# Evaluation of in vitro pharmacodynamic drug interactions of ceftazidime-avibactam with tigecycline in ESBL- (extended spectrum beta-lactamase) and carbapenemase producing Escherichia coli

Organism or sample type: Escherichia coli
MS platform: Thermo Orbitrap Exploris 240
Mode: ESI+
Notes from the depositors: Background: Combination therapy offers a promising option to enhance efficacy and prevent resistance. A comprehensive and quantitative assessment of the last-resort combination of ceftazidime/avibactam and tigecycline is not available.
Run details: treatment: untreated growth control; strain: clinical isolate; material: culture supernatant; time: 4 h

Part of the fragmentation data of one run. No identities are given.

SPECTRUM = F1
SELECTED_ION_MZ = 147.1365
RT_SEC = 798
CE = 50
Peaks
56.0494 [0.02]
84.0807 [1.00]
130.0863 [0.18]

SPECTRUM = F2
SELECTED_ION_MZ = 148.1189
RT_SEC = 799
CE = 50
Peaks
56.0494 [0.02]
84.0807 [0.29]
85.0840 [1.00]
131.0898 [0.20]
148.1164 [0.03]

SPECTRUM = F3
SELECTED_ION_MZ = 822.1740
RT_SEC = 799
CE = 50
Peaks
94.0824 [0.05]
111.8746 [0.04]
125.5689 [0.05]
148.1694 [0.05]
228.4175 [1.00]

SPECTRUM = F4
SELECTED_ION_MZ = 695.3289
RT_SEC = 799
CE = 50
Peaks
124.5519 [0.71]
131.2119 [0.73]
228.3655 [0.94]
228.3829 [0.73]
228.4514 [1.00]
239.2977 [0.83]
343.8390 [0.82]
614.8384 [0.81]

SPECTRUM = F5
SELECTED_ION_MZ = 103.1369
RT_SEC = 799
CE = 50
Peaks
69.0698 [0.08]
86.0963 [1.00]

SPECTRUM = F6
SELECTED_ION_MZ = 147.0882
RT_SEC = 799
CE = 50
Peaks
56.0493 [0.02]
84.0807 [1.00]
130.0862 [0.19]

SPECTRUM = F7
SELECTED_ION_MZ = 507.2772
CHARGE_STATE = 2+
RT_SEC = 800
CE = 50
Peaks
112.0873 [0.19]
143.1177 [0.23]
196.9727 [0.12]
228.4169 [1.00]
342.0067 [0.12]
413.7116 [0.22]
454.6639 [0.12]
507.2798 [0.29]
826.4089 [0.22]
843.4460 [0.12]

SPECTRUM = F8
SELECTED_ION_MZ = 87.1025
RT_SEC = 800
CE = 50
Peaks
41.0385 [0.01]
42.0418 [0.01]
70.0731 [0.05]
87.0996 [1.00]

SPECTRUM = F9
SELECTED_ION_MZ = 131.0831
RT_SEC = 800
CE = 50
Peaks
84.0807 [0.23]
85.0839 [1.00]

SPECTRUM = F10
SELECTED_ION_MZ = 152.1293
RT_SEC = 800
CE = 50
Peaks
51.0631 [0.10]
88.0941 [1.00]
89.0976 [0.50]
135.1030 [0.14]

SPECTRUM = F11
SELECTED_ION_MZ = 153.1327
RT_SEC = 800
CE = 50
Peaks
59.0594 [0.03]
72.0708 [0.02]
89.0974 [1.00]
136.1063 [0.16]

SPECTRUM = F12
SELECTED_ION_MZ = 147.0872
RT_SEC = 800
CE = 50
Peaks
84.0807 [1.00]
130.0862 [0.17]

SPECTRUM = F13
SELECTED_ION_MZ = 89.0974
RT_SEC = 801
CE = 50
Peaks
59.0594 [0.16]
59.0675 [0.03]
65.0704 [0.02]
72.0710 [0.02]
89.0974 [1.00]

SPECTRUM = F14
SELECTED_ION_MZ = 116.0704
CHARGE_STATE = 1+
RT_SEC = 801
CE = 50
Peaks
70.0650 [1.00]
116.0705 [0.20]

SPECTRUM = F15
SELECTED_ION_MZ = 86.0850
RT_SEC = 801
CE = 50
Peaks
41.0385 [0.24]
69.0698 [1.00]

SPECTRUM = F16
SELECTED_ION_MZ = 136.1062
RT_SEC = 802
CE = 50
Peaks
59.0594 [0.03]
89.0975 [1.00]
91.0543 [0.02]
136.1063 [0.21]

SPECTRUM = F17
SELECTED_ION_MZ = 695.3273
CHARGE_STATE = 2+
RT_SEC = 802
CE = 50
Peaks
171.0772 [0.31]
228.4181 [1.00]
469.4920 [0.13]
582.8021 [0.23]
695.3302 [0.55]

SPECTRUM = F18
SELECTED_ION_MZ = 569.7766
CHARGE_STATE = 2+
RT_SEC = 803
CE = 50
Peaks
127.0860 [0.14]
228.3636 [0.13]
228.4134 [1.00]
228.4583 [0.28]
492.4489 [0.14]
591.8716 [0.13]

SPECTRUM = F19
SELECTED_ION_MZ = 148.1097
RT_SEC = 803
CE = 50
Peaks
56.0494 [0.03]
84.0807 [0.32]
85.0840 [1.00]
131.0897 [0.21]

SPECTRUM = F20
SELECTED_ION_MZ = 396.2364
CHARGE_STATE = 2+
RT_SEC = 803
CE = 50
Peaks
84.0444 [0.10]
84.0808 [1.00]
102.0547 [0.05]
114.4880 [0.05]
118.4604 [0.06]
120.0814 [0.08]
228.4229 [0.50]
231.1490 [0.08]
244.1658 [0.08]
548.3101 [0.09]

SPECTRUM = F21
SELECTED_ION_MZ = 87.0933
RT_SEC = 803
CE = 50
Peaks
41.0385 [0.13]
42.0418 [0.19]
70.0731 [1.00]

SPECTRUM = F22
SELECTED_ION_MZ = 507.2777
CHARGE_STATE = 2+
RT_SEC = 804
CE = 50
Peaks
112.0872 [0.19]
143.0811 [0.22]
143.1178 [0.82]
171.0768 [0.23]
228.4305 [0.31]
413.7118 [0.75]
422.2273 [0.27]
507.2785 [1.00]
713.3672 [0.20]
826.4135 [0.45]

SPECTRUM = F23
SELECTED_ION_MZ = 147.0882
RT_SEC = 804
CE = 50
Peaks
56.0495 [0.02]
84.0807 [1.00]
130.0862 [0.18]

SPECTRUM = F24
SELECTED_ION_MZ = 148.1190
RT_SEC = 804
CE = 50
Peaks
56.0495 [0.02]
84.0807 [0.30]
85.0839 [1.00]
131.0898 [0.20]

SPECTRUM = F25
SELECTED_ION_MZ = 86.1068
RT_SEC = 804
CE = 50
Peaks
41.0385 [0.30]
69.0697 [1.00]

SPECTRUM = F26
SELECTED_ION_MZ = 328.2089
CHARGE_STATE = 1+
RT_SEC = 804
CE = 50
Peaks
70.0649 [1.00]
115.0864 [0.13]
127.0865 [0.13]
169.1085 [0.09]
328.2108 [0.17]

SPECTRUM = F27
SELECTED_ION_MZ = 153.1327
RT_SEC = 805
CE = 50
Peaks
59.0595 [0.03]
72.0709 [0.02]
89.0974 [1.00]
136.1063 [0.15]

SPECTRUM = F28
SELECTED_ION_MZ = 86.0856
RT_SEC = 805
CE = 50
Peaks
41.0385 [0.26]
69.0698 [1.00]

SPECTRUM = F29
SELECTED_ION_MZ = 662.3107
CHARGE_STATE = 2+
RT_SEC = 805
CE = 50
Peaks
143.0823 [0.23]
145.6031 [0.16]
159.5867 [0.16]
187.1084 [0.23]
228.4035 [1.00]
228.4362 [0.69]
261.1010 [0.17]
399.8790 [0.15]
971.2523 [0.15]

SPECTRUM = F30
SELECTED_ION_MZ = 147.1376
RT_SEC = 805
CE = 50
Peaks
56.0493 [0.02]
84.0807 [1.00]
130.0862 [0.18]
